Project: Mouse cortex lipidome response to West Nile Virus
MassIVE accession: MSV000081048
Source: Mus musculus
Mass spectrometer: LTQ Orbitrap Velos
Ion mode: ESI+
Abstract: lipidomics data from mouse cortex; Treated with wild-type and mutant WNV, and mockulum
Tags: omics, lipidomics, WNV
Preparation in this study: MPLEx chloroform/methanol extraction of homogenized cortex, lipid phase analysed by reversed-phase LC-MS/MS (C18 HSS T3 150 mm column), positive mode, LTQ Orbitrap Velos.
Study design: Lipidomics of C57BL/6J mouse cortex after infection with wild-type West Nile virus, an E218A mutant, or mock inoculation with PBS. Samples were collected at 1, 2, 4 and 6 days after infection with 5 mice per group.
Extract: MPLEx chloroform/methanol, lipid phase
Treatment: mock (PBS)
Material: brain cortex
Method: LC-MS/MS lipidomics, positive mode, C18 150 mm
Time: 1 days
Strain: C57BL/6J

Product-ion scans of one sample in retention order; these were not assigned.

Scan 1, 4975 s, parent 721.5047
184.027/185
381.116/182
531.555/181
533.458/359
537.758/299
580.660/608
595.325/408
606.560/212
615.183/214
623.634/376
633.484/304
636.105/391
661.378/829
686.481/238
703.121/596
703.978/1000
704.702/294
712.129/597

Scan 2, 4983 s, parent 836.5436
281.053/15
357.147/14
373.234/19
508.329/41
509.324/20
552.275/68
553.357/30
651.640/387
652.716/18
692.319/18
737.752/22
738.529/19
749.483/43
751.621/24
776.672/46
777.600/44
793.595/63
836.548/1000

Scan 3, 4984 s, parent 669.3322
283.247/1000
284.330/321
295.201/576
311.240/837
339.990/370
395.142/243
529.596/180
531.503/168
539.259/196
584.200/274
587.023/304
595.326/330
609.385/890
610.869/469
626.241/194
650.653/364
651.459/710
652.303/900

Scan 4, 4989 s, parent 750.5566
361.123/90
364.307/449
365.285/353
366.318/94
386.282/182
387.256/137
390.246/1000
609.591/777
627.584/90
651.301/127
652.621/136
665.415/145
668.131/69
687.398/75
707.498/292
716.545/70
731.903/291
732.801/346

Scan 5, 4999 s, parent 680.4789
470.287/72
489.481/47
559.669/73
560.426/46
568.395/69
569.210/75
595.059/212
595.858/55
606.551/60
618.839/47
620.657/123
622.050/125
624.293/309
635.750/64
638.437/66
644.397/93
662.503/1000
663.531/174

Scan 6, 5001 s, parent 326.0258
153.070/15
222.993/20
223.978/46
224.978/375
233.036/30
248.973/14
251.046/11
266.005/394
266.989/1000
285.000/17

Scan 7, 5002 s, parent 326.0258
121.126/40
123.114/47
165.131/48
181.014/34
223.055/49
254.245/36
265.927/1000
266.957/493
272.186/53
275.289/42
279.331/61
280.017/78
290.178/49
291.030/31
298.296/47
307.219/147
308.187/273
309.207/191

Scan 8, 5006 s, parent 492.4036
270.269/74
364.127/20
378.381/21
390.373/32
404.289/29
407.028/59
409.898/33
411.167/29
430.286/37
432.290/102
434.243/23
446.133/24
447.305/1000
448.477/45
456.207/34
474.317/200
475.238/138
483.787/21

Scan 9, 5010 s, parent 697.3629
305.227/90
311.260/178
312.229/56
323.227/429
339.989/54
573.473/82
577.446/105
599.523/1000
612.138/87
615.176/72
623.700/58
637.282/129
653.487/85
661.092/62
668.223/56
678.729/171
679.473/234
680.372/419

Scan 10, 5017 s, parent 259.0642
97.036/91
135.109/112
149.190/108
157.039/107
159.156/124
173.168/187
175.146/373
185.037/227
199.091/567
203.200/287
213.159/392
215.096/122
217.134/630
223.271/242
231.139/373
241.170/1000
242.166/158
245.150/144

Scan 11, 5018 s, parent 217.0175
108.102/40
115.117/38
130.045/47
143.041/104
148.141/59
155.140/454
157.094/941
158.052/111
173.089/238
175.035/253
175.959/34
181.027/118
189.020/46
199.102/1000
200.236/67

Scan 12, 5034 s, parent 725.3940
339.942/114
343.426/37
351.352/296
364.263/99
365.281/95
605.708/122
626.516/52
627.509/1000
643.486/48
665.477/51
666.704/56
667.551/52
681.526/175
682.615/112
688.957/42
706.775/182
707.578/163
708.370/209
